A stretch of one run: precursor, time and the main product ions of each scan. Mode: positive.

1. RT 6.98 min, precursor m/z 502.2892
<397.242, 216>,
<398.244, 66>,
<415.251, 516>,
<416.256, 111>,
<433.264, 678>,
<434.264, 231>,
<451.273, 999>,
<452.276, 304>,
<453.274, 45>,
<469.367, 33>,
<499.376, 100>,
<500.383, 40>

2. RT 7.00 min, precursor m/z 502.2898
<124.040, 48>,
<397.244, 276>,
<398.248, 64>,
<415.251, 480>,
<416.252, 147>,
<417.257, 55>,
<433.262, 727>,
<434.268, 184>,
<435.268, 40>,
<451.273, 999>,
<452.277, 298>,
<469.287, 48>,
<499.377, 137>,
<500.375, 38>

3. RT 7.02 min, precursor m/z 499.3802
<119.084, 73>,
<124.037, 207>,
<147.117, 62>,
<237.108, 66>,
<397.243, 299>,
<398.246, 128>,
<415.253, 437>,
<433.261, 725>,
<434.270, 134>,
<451.276, 999>,
<452.280, 148>,
<469.368, 61>,
<497.357, 63>,
<499.378, 241>

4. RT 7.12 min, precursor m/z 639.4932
<321.210, 141>,
<339.222, 543>,
<340.223, 138>,
<341.218, 33>,
<357.232, 999>,
<358.233, 177>,
<359.238, 41>,
<375.242, 414>,
<376.246, 88>,
<639.489, 255>

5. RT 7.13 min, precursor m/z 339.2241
<56.966, 26>,
<84.959, 22>,
<97.966, 33>,
<107.085, 22>,
<110.975, 51>,
<119.017, 29>,
<128.985, 35>,
<149.131, 28>,
<177.161, 28>,
<203.058, 26>,
<321.211, 704>,
<322.210, 140>,
<323.212, 22>,
<339.221, 999>

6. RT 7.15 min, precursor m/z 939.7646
<345.238, 107>,
<357.232, 43>,
<639.488, 999>,
<640.491, 390>,
<641.494, 86>

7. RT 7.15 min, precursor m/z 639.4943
<321.210, 135>,
<339.221, 700>,
<340.225, 143>,
<357.231, 999>,
<358.235, 221>,
<375.242, 474>,
<376.246, 97>,
<639.488, 309>

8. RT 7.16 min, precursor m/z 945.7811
<345.238, 999>,
<346.241, 186>,
<639.487, 40>,
<640.491, 110>,
<641.493, 134>,
<642.496, 34>,
<643.482, 47>,
<645.502, 41>

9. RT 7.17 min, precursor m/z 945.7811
<345.238, 999>,
<346.242, 192>,
<639.489, 42>,
<640.490, 130>,
<641.493, 153>,
<642.496, 43>,
<643.481, 65>,
<645.503, 37>

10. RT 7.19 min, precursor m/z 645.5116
<345.238, 999>,
<346.243, 188>,
<346.270, 211>,
<347.269, 33>

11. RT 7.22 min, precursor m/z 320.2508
<95.084, 689>,
<97.062, 789>,
<107.086, 619>,
<109.099, 649>,
<121.102, 939>,
<163.145, 689>,
<222.037, 579>,
<265.255, 999>,
<301.170, 589>

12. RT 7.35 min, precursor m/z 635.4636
<321.242, 84>,
<322.242, 51>,
<337.203, 345>,
<338.212, 112>,
<343.221, 86>,
<355.216, 999>,
<356.220, 275>,
<357.216, 116>,
<373.226, 867>,
<374.233, 67>,
<375.226, 47>,
<632.450, 52>,
<633.418, 146>,
<635.456, 563>

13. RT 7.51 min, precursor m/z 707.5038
<314.336, 999>,
<343.211, 878>,
<675.411, 783>

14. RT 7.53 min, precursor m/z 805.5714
<321.280, 630>,
<453.224, 738>,
<519.307, 771>,
<781.979, 619>,
<801.456, 641>,
<803.540, 999>

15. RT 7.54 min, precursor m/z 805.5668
<343.223, 27>,
<805.563, 999>

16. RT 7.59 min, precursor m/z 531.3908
<69.070, 23>,
<89.059, 27>,
<324.897, 21>,
<349.205, 21>,
<495.298, 19>,
<531.385, 999>

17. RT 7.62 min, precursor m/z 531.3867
<123.040, 34>,
<139.113, 37>,
<193.085, 37>,
<195.004, 35>,
<209.076, 40>,
<267.150, 39>,
<281.175, 47>,
<337.201, 41>,
<529.359, 42>,
<531.383, 999>

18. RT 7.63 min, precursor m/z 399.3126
<101.055, 48>,
<311.295, 106>,
<399.308, 999>

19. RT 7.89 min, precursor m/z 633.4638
<309.104, 49>,
<594.381, 55>,
<630.454, 50>,
<631.462, 251>,
<633.457, 999>

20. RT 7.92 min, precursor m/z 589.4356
<235.130, 42>,
<277.213, 42>,
<554.370, 38>,
<587.491, 47>,
<589.429, 999>

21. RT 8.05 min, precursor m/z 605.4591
<277.144, 48>,
<281.099, 57>,
<313.304, 35>,
<323.184, 49>,
<325.210, 999>,
<326.214, 280>,
<341.200, 113>,
<549.284, 34>,
<603.418, 65>

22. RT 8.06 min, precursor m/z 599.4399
<319.194, 341>,
<320.201, 124>,
<337.205, 999>,
<338.207, 166>,
<339.207, 32>,
<355.214, 129>

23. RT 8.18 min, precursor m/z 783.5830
<247.164, 39>,
<337.250, 108>,
<339.267, 45>,
<355.263, 999>,
<356.266, 285>,
<357.278, 554>,
<358.282, 120>,
<373.273, 233>,
<374.279, 93>,
<711.536, 95>,
<712.524, 68>,
<729.549, 127>,
<730.548, 115>,
<747.563, 144>

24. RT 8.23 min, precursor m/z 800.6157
<345.237, 363>,
<355.263, 999>,
<356.264, 541>,
<357.279, 592>,
<730.547, 458>

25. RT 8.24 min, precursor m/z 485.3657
<483.378, 57>,
<485.359, 999>

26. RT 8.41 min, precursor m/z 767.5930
<195.139, 60>,
<243.225, 46>,
<247.166, 63>,
<275.207, 49>,
<321.253, 50>,
<339.271, 173>,
<355.261, 61>,
<357.278, 999>,
<358.279, 191>,
<359.281, 67>,
<419.333, 43>,
<609.401, 45>,
<721.235, 44>

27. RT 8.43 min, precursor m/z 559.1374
<73.045, 13>,
<132.985, 14>,
<175.034, 12>,
<208.035, 13>,
<223.068, 18>,
<225.047, 28>,
<227.032, 12>,
<268.995, 15>,
<281.049, 22>,
<285.008, 17>,
<287.008, 29>,
<299.063, 21>,
<301.055, 20>,
<559.130, 999>

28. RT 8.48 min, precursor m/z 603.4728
<123.041, 62>,
<255.119, 42>,
<289.168, 42>,
<310.137, 44>,
<321.211, 473>,
<322.218, 85>,
<323.218, 34>,
<339.221, 999>,
<340.226, 290>,
<341.220, 34>,
<357.232, 375>,
<583.423, 45>,
<601.384, 35>,
<601.440, 84>

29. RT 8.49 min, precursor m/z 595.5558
<77.006, 47>,
<81.068, 53>,
<117.038, 61>,
<140.068, 84>,
<197.081, 67>,
<305.146, 58>,
<313.288, 74>,
<325.257, 49>,
<343.262, 67>,
<577.537, 199>,
<578.540, 134>,
<579.558, 49>,
<593.281, 59>,
<595.549, 999>

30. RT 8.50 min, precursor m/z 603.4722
<140.071, 39>,
<184.882, 49>,
<321.211, 328>,
<322.217, 90>,
<323.215, 48>,
<327.232, 35>,
<339.222, 999>,
<340.222, 182>,
<357.230, 266>,
<358.194, 36>,
<358.241, 50>,
<583.432, 35>,
<601.438, 150>

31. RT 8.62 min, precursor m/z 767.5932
<175.148, 40>,
<195.136, 30>,
<215.182, 39>,
<243.215, 46>,
<245.156, 40>,
<309.259, 93>,
<339.266, 55>,
<355.263, 186>,
<356.266, 95>,
<357.279, 999>,
<358.283, 336>,
<373.275, 63>,
<729.546, 106>,
<730.549, 65>

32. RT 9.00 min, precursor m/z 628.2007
<223.063, 562>,
<225.045, 164>,
<226.042, 118>,
<266.998, 271>,
<281.054, 198>,
<285.013, 249>,
<299.062, 569>,
<300.060, 140>,
<341.019, 164>,
<355.071, 999>,
<356.071, 440>,
<357.069, 260>,
<359.028, 244>,
<371.102, 220>

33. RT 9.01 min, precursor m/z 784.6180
<149.095, 181>,
<242.848, 175>,
<339.264, 167>,
<357.279, 999>,
<359.294, 178>,
<405.169, 232>

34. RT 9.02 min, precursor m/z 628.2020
<73.046, 288>,
<223.066, 639>,
<224.063, 336>,
<225.043, 343>,
<266.999, 406>,
<281.054, 265>,
<285.010, 503>,
<286.009, 205>,
<299.061, 484>,
<301.059, 264>,
<355.071, 999>,
<356.072, 485>,
<357.068, 250>,
<359.030, 421>

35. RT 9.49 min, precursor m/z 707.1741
<73.049, 48>,
<224.062, 44>,
<267.993, 38>,
<284.817, 40>,
<293.140, 35>,
<299.072, 35>,
<346.792, 41>,
<355.069, 85>,
<356.068, 65>,
<357.065, 42>,
<371.110, 52>,
<372.100, 46>,
<641.035, 38>,
<707.170, 999>

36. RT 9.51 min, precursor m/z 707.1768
<73.046, 11>,
<223.064, 16>,
<283.048, 13>,
<285.008, 16>,
<299.071, 14>,
<355.069, 41>,
<356.073, 26>,
<357.071, 45>,
<358.070, 15>,
<359.033, 16>,
<359.064, 14>,
<373.108, 13>,
<431.084, 12>,
<707.168, 999>

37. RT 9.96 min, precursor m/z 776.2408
<167.053, 179>,
<223.063, 282>,
<281.051, 241>,
<299.062, 273>,
<355.067, 999>,
<356.072, 297>,
<357.065, 206>,
<359.029, 446>,
<371.098, 332>,
<372.101, 206>,
<373.100, 185>,
<429.088, 391>,
<430.084, 125>,
<445.121, 160>

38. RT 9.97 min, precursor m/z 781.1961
<223.063, 56>,
<225.059, 34>,
<299.065, 44>,
<300.063, 30>,
<301.061, 36>,
<355.072, 89>,
<356.072, 79>,
<357.068, 105>,
<360.026, 38>,
<371.100, 54>,
<372.101, 57>,
<373.095, 29>,
<430.087, 35>,
<781.189, 999>

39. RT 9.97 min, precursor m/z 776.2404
<223.065, 505>,
<281.052, 172>,
<299.061, 484>,
<341.017, 205>,
<355.070, 999>,
<356.070, 437>,
<357.066, 263>,
<359.031, 229>,
<371.100, 807>,
<372.100, 155>,
<373.096, 165>,
<429.086, 341>,
<431.085, 176>,
<445.123, 251>

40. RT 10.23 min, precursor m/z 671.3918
<161.054, 612>,
<285.008, 913>,
<285.816, 612>,
<338.347, 934>,
<341.156, 999>,
<669.444, 795>,
<669.540, 612>

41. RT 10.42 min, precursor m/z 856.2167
<223.064, 196>,
<299.063, 277>,
<355.068, 611>,
<356.069, 674>,
<357.067, 736>,
<358.068, 208>,
<361.027, 249>,
<371.104, 494>,
<372.103, 301>,
<373.099, 488>,
<374.101, 240>,
<431.092, 266>,
<447.119, 183>,
<856.206, 999>

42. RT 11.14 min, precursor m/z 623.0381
<90.976, 85>,
<158.962, 112>,
<267.119, 101>,
<289.940, 74>,
<331.959, 105>,
<351.956, 86>,
<393.971, 183>,
<415.976, 92>,
<455.989, 151>,
<475.991, 149>,
<477.989, 229>,
<540.006, 944>,
<558.014, 327>,
<623.034, 999>

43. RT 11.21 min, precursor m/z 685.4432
<685.435, 999>

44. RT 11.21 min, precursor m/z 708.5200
<226.951, 59>,
<405.002, 32>,
<439.200, 73>,
<495.263, 593>,
<496.274, 143>,
<551.328, 820>,
<552.330, 326>,
<553.330, 39>,
<607.390, 999>,
<608.393, 428>,
<609.399, 104>,
<663.450, 922>,
<664.455, 450>,
<665.454, 128>

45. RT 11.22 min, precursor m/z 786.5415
<122.095, 310>,
<124.086, 999>,
<125.091, 72>,
<184.889, 48>,
<226.951, 69>,
<473.231, 51>,
<551.335, 175>,
<552.325, 85>,
<553.330, 54>,
<607.391, 242>,
<608.391, 217>,
<663.449, 370>,
<664.464, 184>,
<783.536, 84>

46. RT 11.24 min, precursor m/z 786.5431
<122.097, 630>,
<123.100, 70>,
<124.086, 999>,
<226.949, 66>,
<495.267, 97>,
<551.330, 296>,
<552.335, 84>,
<607.394, 314>,
<608.402, 259>,
<609.391, 72>,
<663.453, 478>,
<664.458, 165>,
<665.468, 79>,
<783.528, 61>

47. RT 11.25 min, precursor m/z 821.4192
<226.950, 55>,
<319.226, 55>,
<685.434, 999>,
<686.437, 531>,
<687.445, 174>,
<819.549, 65>

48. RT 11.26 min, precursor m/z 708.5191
<226.950, 31>,
<495.265, 496>,
<496.267, 192>,
<551.327, 932>,
<552.328, 331>,
<553.336, 59>,
<607.389, 999>,
<608.395, 404>,
<609.398, 80>,
<663.453, 781>,
<664.460, 487>,
<665.461, 112>

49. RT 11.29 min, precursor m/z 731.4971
<82.945, 37>,
<124.082, 37>,
<205.044, 37>,
<223.095, 48>,
<226.952, 127>,
<497.251, 39>,
<686.437, 451>,
<687.442, 999>,
<688.448, 189>,
<689.476, 52>

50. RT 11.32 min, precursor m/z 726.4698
<685.434, 999>,
<686.437, 450>,
<687.442, 136>

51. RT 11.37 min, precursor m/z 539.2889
<64.978, 82>,
<90.977, 154>,
<123.041, 86>,
<158.966, 82>,
<200.953, 101>,
<216.923, 81>,
<226.951, 140>,
<281.294, 213>,
<282.280, 999>,
<283.281, 273>,
<299.305, 400>,
<300.312, 91>,
<537.255, 109>,
<539.283, 74>

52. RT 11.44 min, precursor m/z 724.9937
<216.925, 58>,
<226.951, 70>,
<663.448, 49>,
<685.433, 999>,
<686.438, 573>,
<687.440, 135>

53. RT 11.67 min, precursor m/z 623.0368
<90.975, 93>,
<158.967, 246>,
<181.083, 121>,
<226.950, 233>,
<393.972, 107>,
<415.971, 101>,
<455.991, 138>,
<457.994, 101>,
<475.995, 120>,
<477.990, 338>,
<478.995, 124>,
<540.006, 674>,
<558.012, 180>,
<623.030, 999>

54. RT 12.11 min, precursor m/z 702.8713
<90.977, 68>,
<158.964, 115>,
<226.951, 999>,
<227.954, 44>,
<294.939, 106>,
<362.925, 140>,
<430.913, 98>

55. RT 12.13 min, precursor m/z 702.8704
<90.977, 37>,
<158.963, 196>,
<226.951, 999>,
<294.938, 41>,
<362.925, 220>,
<430.913, 129>

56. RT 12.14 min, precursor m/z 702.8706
<90.976, 40>,
<158.964, 169>,
<226.952, 999>,
<227.955, 47>,
<294.938, 52>,
<362.927, 173>,
<430.914, 75>

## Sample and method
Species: Homo sapiens
MS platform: maXis
Preparation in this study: Fecal extracts analysed by C18 reversed-phase UHPLC coupled to a high-resolution Q-Exactive mass spectrometer.
Study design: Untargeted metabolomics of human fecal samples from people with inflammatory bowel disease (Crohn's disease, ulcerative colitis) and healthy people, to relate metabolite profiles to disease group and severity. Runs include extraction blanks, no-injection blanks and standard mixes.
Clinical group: Crohn's disease
Material: feces
Project: IBD Severity Part 2 Human Samples
Tags: Human, IBD, Fecal, Serum
